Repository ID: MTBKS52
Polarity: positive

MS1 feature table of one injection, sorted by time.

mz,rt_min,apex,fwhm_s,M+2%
686.654,17.46,7.2e1,7,-
549.515,17.46,6.9e1,7,-
615.557,17.46,6.1e1,4,-
696.631,17.46,4.9e1,4,-
484.483,17.46,3.6e1,2,-
713.677,17.46,3.4e1,3,-
529.438,17.46,2.4e1,10,-
575.402,17.46,2.1e1,4,-
671.616,17.47,6.9e1,16,-
669.601,17.47,6.0e1,14,-
698.644,17.47,5.8e1,6,-
599.517,17.47,4.8e1,3,-
514.525,17.47,3.8e1,6,-
447.900,17.47,1.8e1,5,-
759.740,17.47,1.8e1,4,-
170.098,17.47,1.5e1,3,-
136.021,17.47,1.5e1,5,-
657.594,17.48,7.1e1,6,-
586.526,17.48,6.8e1,5,-
685.629,17.48,6.6e1,4,-
569.572,17.48,5.8e1,5,-
572.518,17.48,5.5e1,7,-
573.513,17.48,5.3e1,6,-
545.476,17.48,4.2e1,8,-
509.486,17.48,4.0e1,5,-
505.448,17.48,3.1e1,7,-
680.679,17.49,7.4e1,10,-
700.665,17.49,7.3e1,6,-
601.536,17.49,6.5e1,5,-
583.594,17.49,5.9e1,14,-
721.598,17.49,5.7e1,5,-
492.450,17.49,4.6e1,6,-
742.492,17.49,3.8e1,7,-
493.449,17.49,3.1e1,12,-
625.526,17.49,2.8e1,2,-
614.549,17.50,7.4e1,5,-
546.498,17.50,7.2e1,10,-
656.611,17.50,7.0e1,12,-
563.532,17.50,6.5e1,8,-
559.492,17.50,4.8e1,20,-
525.511,17.50,4.8e1,9,-
569.467,17.50,2.6e1,6,-
502.424,17.50,2.6e1,5,-
539.527,17.50,6.8e1,13,-
701.657,17.50,5.6e1,4,-
655.578,17.50,5.5e1,6,-
556.579,17.50,5.2e1,6,-
406.330,17.50,4.7e1,17,-
726.667,17.50,4.3e1,9,-
763.505,17.50,3.6e1,5,-
727.669,17.50,3.5e1,4,-
355.281,17.50,2.5e1,5,-
665.657,17.51,7.4e1,5,-
537.518,17.51,7.2e1,9,-
615.547,17.51,6.2e1,4,-
532.484,17.51,5.8e1,7,-
703.678,17.51,5.7e1,10,-
498.497,17.51,5.1e1,10,-
683.630,17.51,4.8e1,5,-
713.656,17.51,3.5e1,5,-
629.566,17.52,6.9e1,11,-
539.517,17.52,6.2e1,5,-
555.557,17.52,5.7e1,20,-
561.508,17.52,5.6e1,21,-
542.557,17.52,4.6e1,7,-
533.484,17.52,4.5e1,5,-
482.460,17.52,4.3e1,6,-
495.474,17.52,3.1e1,9,-
422.335,17.52,3.0e1,2,-
706.701,17.53,7.0e1,7,-
643.577,17.53,6.4e1,5,-
570.587,17.53,5.5e1,4,-
573.504,17.53,5.2e1,5,-
686.448,17.53,3.6e1,9,-
605.893,17.53,3.4e1,4,-
764.512,17.53,2.5e1,7,-
510.496,17.54,7.5e1,7,-
527.531,17.54,5.7e1,3,-
802.782,17.54,5.5e1,18,-
541.539,17.54,4.8e1,7,-
726.691,17.54,3.7e1,8,-
401.930,17.54,3.6e1,5,-
749.722,17.54,2.8e1,5,-
528.438,17.54,2.5e1,7,-
456.452,17.54,2.3e1,4,-
597.613,17.55,5.7e1,4,-
482.469,17.55,3.9e1,5,-
528.532,17.55,3.9e1,5,-
634.870,17.56,6.9e1,27,-
686.643,17.56,6.9e1,6,-
653.666,17.56,5.4e1,4,-
685.616,17.56,5.2e1,5,-
523.491,17.56,5.1e1,4,-
484.479,17.56,4.0e1,13,-
530.836,17.56,3.2e1,8,-
558.490,17.56,5.8e1,8,-
626.549,17.56,4.7e1,3,-
544.487,17.56,4.2e1,9,-
338.344,17.56,3.7e1,11,-
557.479,17.56,3.5e1,3,-
758.720,17.56,3.3e1,6,-
507.467,17.56,3.0e1,8,-
763.518,17.56,2.9e1,3,-
727.681,17.56,2.7e1,5,-
677.667,17.57,5.3e1,2,-
699.639,17.57,3.8e1,5,-
527.538,17.57,2.7e1,8,-
393.298,17.57,2.7e1,3,-
452.406,17.57,2.6e1,5,-
575.400,17.57,2.4e1,4,-
243.939,17.57,1.7e1,3,-
534.496,17.58,7.5e1,14,-
685.628,17.58,4.6e1,7,-
186.147,17.58,2.9e1,9,-
399.305,17.58,2.4e1,7,-
515.406,17.58,2.1e1,6,-
385.287,17.58,2.0e1,4,-
657.587,17.59,5.6e1,3,-
701.648,17.60,3.2e1,6,-
326.879,17.60,3.2e1,17,-
598.821,17.60,1.9e1,5,-
732.728,17.61,5.9e1,3,-
100.111,17.61,4.3e1,4,-
129.988,17.61,4.1e1,28,-
517.436,17.61,2.9e1,3,-
505.441,17.61,2.4e1,5,-
712.660,17.61,5.7e1,8,-
684.627,17.61,5.4e1,4,-
587.523,17.61,5.0e1,5,-
757.681,17.61,2.3e1,6,-
1278.683,17.61,2.2e1,3,-
802.778,17.63,5.9e1,5,-
1110.780,17.64,6.8e1,3,-
546.503,17.64,5.1e1,6,-
877.843,17.64,4.8e1,4,-
938.752,17.64,3.8e1,3,-
469.920,17.65,7.0e1,10,-
741.868,17.65,6.0e1,5,-
547.499,17.65,4.0e1,4,-
1043.787,17.65,3.1e1,4,-
762.725,17.65,2.9e1,4,-
484.490,17.65,2.8e1,5,-
738.688,17.65,2.8e1,3,-
242.924,17.65,2.6e1,6,-
481.443,17.65,1.6e1,6,-
1246.757,17.66,6.5e1,4,-
628.568,17.66,6.2e1,4,-
870.772,17.66,5.1e1,7,-
1142.723,17.66,3.8e1,10,-
708.512,17.66,3.2e1,5,-
447.903,17.66,2.9e1,9,-
530.845,17.66,2.9e1,8,-
1518.686,17.66,2.0e1,4,-
871.759,17.66,2.0e1,3,-
313.231,17.66,1.6e1,3,-
469.443,17.66,1.4e1,5,-
508.480,17.66,5.7e1,12,-
1382.722,17.66,4.3e1,6,-
1212.728,17.66,1.6e1,5,-
548.516,17.67,7.1e1,5,-
1314.753,17.67,5.4e1,8,-
605.900,17.67,5.1e1,14,-
708.703,17.67,4.7e1,4,-
523.502,17.67,3.5e1,4,-
1074.725,17.67,3.4e1,7,-
294.934,17.67,3.1e1,4,-
786.803,17.67,3.0e1,5,-
1450.699,17.67,2.4e1,7,-
1518.716,17.67,1.8e1,6,-
1654.707,17.67,1.8e1,4,-
696.647,17.68,5.7e1,6,-
682.638,17.68,4.6e1,6,-
685.444,17.68,4.2e1,6,-
1149.782,17.68,2.9e1,7,-
787.833,17.68,2.1e1,4,-
629.568,17.69,7.5e1,9,-
656.600,17.69,7.3e1,13,-
802.790,17.69,7.2e1,8,-
572.514,17.69,6.3e1,5,-
655.598,17.69,5.4e1,11,-
535.498,17.69,5.1e1,5,-
741.875,17.69,4.9e1,5,-
1013.817,17.69,4.4e1,4,-
1262.756,17.69,1.8e1,4,-
581.569,17.70,6.8e1,9,-
601.536,17.70,6.2e1,13,-
569.584,17.70,5.0e1,7,-
493.452,17.70,3.0e1,7,-
707.713,17.70,3.0e1,5,-
227.957,17.70,2.9e1,5,-
478.430,17.70,2.9e1,5,-
990.789,17.70,2.0e1,6,-
808.806,17.70,1.9e1,4,-
922.776,17.70,1.9e1,2,-
677.657,17.71,6.4e1,7,-
728.708,17.71,5.8e1,4,-
687.645,17.71,5.3e1,3,-
521.480,17.71,4.0e1,7,-
877.847,17.71,3.9e1,4,-
685.432,17.71,3.9e1,3,-
1210.726,17.71,3.5e1,10,-
1081.807,17.71,2.9e1,8,-
393.297,17.71,2.5e1,6,-
583.869,17.71,2.1e1,4,-
702.667,17.72,7.1e1,14,-
553.542,17.72,6.0e1,3,-
617.575,17.72,6.9e1,5,-
498.499,17.72,4.5e1,6,-
537.909,17.72,4.1e1,31,-
585.490,17.72,4.1e1,7,-
697.626,17.72,3.4e1,3,-
505.447,17.72,2.8e1,4,-
721.739,17.72,2.6e1,3,-
771.846,17.72,2.4e1,3,-
659.616,17.73,7.1e1,7,-
643.576,17.73,6.8e1,8,-
684.625,17.73,6.4e1,5,-
673.624,17.73,6.2e1,8,-
546.494,17.73,5.8e1,4,-
539.530,17.73,5.8e1,6,-
802.772,17.73,4.9e1,4,-
541.552,17.73,4.2e1,4,-
711.657,17.73,3.6e1,9,-
1217.772,17.73,2.4e1,8,-
642.586,17.74,7.5e1,10,-
586.529,17.74,6.5e1,4,-
597.607,17.74,6.2e1,5,-
613.547,17.74,5.6e1,5,-
535.491,17.74,4.7e1,6,-
809.850,17.74,4.5e1,12,-
413.270,17.74,4.3e1,6,-
497.482,17.74,3.1e1,8,-
625.523,17.74,3.1e1,3,-
500.514,17.74,2.7e1,6,-
583.470,17.74,2.6e1,4,-
529.442,17.74,2.3e1,6,-
751.781,17.74,1.7e1,5,-
575.536,17.75,6.6e1,4,-
533.479,17.75,4.1e1,10,-
487.376,17.75,3.1e1,4,-
242.924,17.75,2.6e1,4,-
628.579,17.76,7.3e1,4,-
561.511,17.76,6.0e1,8,-
573.506,17.76,5.1e1,3,-
547.493,17.76,4.8e1,8,-
669.591,17.76,4.8e1,6,-
584.603,17.76,4.8e1,10,-
640.578,17.76,4.7e1,4,-
685.625,17.76,4.7e1,5,-
667.680,17.76,4.2e1,4,-
715.685,17.76,4.2e1,4,-
740.687,17.76,4.1e1,5,-
571.490,17.76,4.1e1,6,-
713.650,17.76,3.7e1,4,-
686.646,17.77,7.3e1,5,-
663.657,17.77,6.7e1,9,-
657.598,17.77,6.4e1,5,-
537.512,17.77,6.0e1,7,-
512.520,17.77,5.1e1,12,-
710.669,17.77,5.0e1,5,-
726.673,17.77,4.2e1,6,-
523.500,17.77,4.1e1,3,-
531.455,17.77,4.1e1,4,-
480.448,17.77,3.3e1,7,-
575.515,17.77,7.2e1,8,-
714.674,17.77,5.4e1,2,-
521.467,17.78,4.1e1,3,-
462.838,17.78,1.4e1,5,-
763.796,17.78,1.2e1,4,-
527.529,17.79,3.5e1,3,-
543.467,17.79,3.1e1,4,-
504.434,17.79,2.4e1,3,-
103.505,17.82,6.4e1,2,-
107.961,17.82,4.9e1,2,-
304.886,17.83,7.2e1,4,-
375.789,17.83,6.6e1,3,-
272.887,17.83,5.4e1,6,-
109.966,17.83,5.3e1,3,-
195.990,17.83,2.7e1,6,-
165.985,17.83,7.3e1,6,-
356.802,17.83,1.7e1,5,-
110.975,17.83,1.4e1,4,-
169.976,17.84,7.3e1,12,-
117.936,17.84,2.9e1,5,-
112.962,17.85,5.8e1,3,-
122.964,17.85,1.6e1,4,-
110.520,17.87,4.3e1,11,-
140.954,17.88,4.3e1,4,-
214.887,17.88,2.0e1,4,-
254.910,17.88,6.4e1,6,-
239.891,17.88,5.6e1,3,-
156.968,17.88,4.7e1,4,-
362.798,17.88,1.9e1,6,-
293.855,17.89,5.6e1,4,-
171.993,17.90,7.1e1,14,-
133.930,17.90,4.1e1,4,-
320.870,17.90,3.0e1,3,-
163.992,17.90,2.9e1,6,-
129.954,17.90,2.6e1,6,-
176.970,17.90,2.0e1,6,-
358.811,17.91,5.8e1,7,-
145.931,17.91,5.0e1,14,-
321.893,17.91,1.4e1,5,-
253.836,17.91,1.3e1,5,-
273.889,17.92,3.0e1,3,-
260.874,17.92,2.6e1,4,-
140.992,17.92,2.2e1,6,-
372.826,17.92,1.2e1,4,-
408.784,17.93,7.3e1,3,-
149.955,17.93,6.9e1,9,-
223.991,17.93,3.3e1,5,-
109.021,17.93,2.7e1,9,-
127.971,17.93,2.1e1,4,-
111.522,17.93,2.0e1,4,-
312.858,17.94,1.4e1,5,-
144.981,17.94,4.7e1,10,-
126.961,17.94,3.1e1,3,-
309.837,17.94,2.7e1,4,-
414.740,17.95,5.4e1,6,-
426.852,17.95,2.3e1,5,-
338.847,17.96,6.9e1,4,-
350.873,17.96,3.6e1,6,-
184.976,17.96,3.5e1,5,-
133.972,17.96,3.0e1,5,-
145.980,17.96,1.8e1,5,-
191.924,17.96,1.7e1,7,-
122.962,17.96,1.4e1,6,-
137.985,17.97,2.2e1,5,-
127.453,17.97,1.9e1,5,-
775.530,17.97,1.0e1,3,-
134.476,17.98,2.0e1,7,-
405.791,17.98,2.0e1,2,-
574.651,17.98,1.5e1,5,-
185.960,17.99,6.6e1,4,-
310.850,17.99,6.3e1,5,-
386.833,17.99,5.4e1,9,-
125.470,17.99,2.9e1,10,-
129.953,17.99,1.3e1,3,-
336.864,17.99,3.2e1,6,-
350.866,17.99,3.1e1,4,-
459.761,17.99,1.5e1,4,-
176.973,17.99,1.5e1,5,-
174.452,17.99,1.1e1,4,-
309.844,18.00,3.5e1,8,-
650.619,18.00,1.3e1,5,-
203.397,18.00,1.2e1,3,-
165.447,18.01,6.5e1,11,-
531.743,18.01,3.2e1,6,-
146.981,18.01,2.4e1,7,-
529.705,18.01,2.1e1,6,-
100.511,18.01,1.8e1,6,-
173.950,18.02,1.7e1,7,-
332.883,18.02,1.5e1,6,-
731.577,18.02,1.4e1,4,-
236.943,18.03,4.6e1,8,-
145.975,18.03,1.8e1,3,-
492.721,18.03,1.2e1,4,-
223.985,18.03,1.1e1,4,-
338.842,18.04,6.6e1,5,-
503.753,18.04,2.4e1,4,-
187.960,18.04,1.5e1,6,-
414.746,18.05,6.5e1,14,-
385.821,18.05,5.6e1,3,-
410.769,18.05,4.6e1,9,-
185.963,18.05,4.5e1,4,-
303.879,18.05,2.9e1,5,-
110.522,18.05,2.7e1,7,-
235.952,18.06,1.8e1,4,-
532.656,18.06,1.3e1,3,-
398.761,18.07,1.8e1,6,-
291.855,18.07,1.6e1,6,-
127.455,18.07,1.1e1,4,-
117.964,18.07,1.1e1,5,-
254.861,18.07,1.1e1,4,-
576.651,18.08,1.3e1,6,-
109.020,18.08,1.2e1,7,-
293.847,18.09,7.3e1,16,-
143.959,18.09,4.4e1,7,-
299.854,18.09,1.6e1,6,-
200.998,18.09,1.1e1,4,-
139.965,18.10,6.1e1,17,-
408.782,18.10,3.5e1,4,-
191.919,18.10,1.2e1,5,-
340.837,18.10,1.1e1,3,-
363.789,18.10,3.5e1,8,-
131.970,18.10,2.0e1,4,-
144.935,18.10,2.0e1,9,-
256.882,18.11,2.3e1,7,-
306.872,18.11,2.1e1,5,-
244.866,18.11,1.7e1,3,-
138.988,18.12,1.7e1,5,-
160.971,18.12,1.6e1,4,-
103.955,18.12,1.3e1,7,-
411.772,18.12,1.2e1,7,-
248.857,18.12,1.1e1,4,-
351.863,18.12,1.0e1,7,-
117.932,18.13,2.0e1,4,-
131.932,18.13,1.7e1,4,-
134.474,18.13,1.5e1,5,-
185.917,18.13,1.3e1,3,-
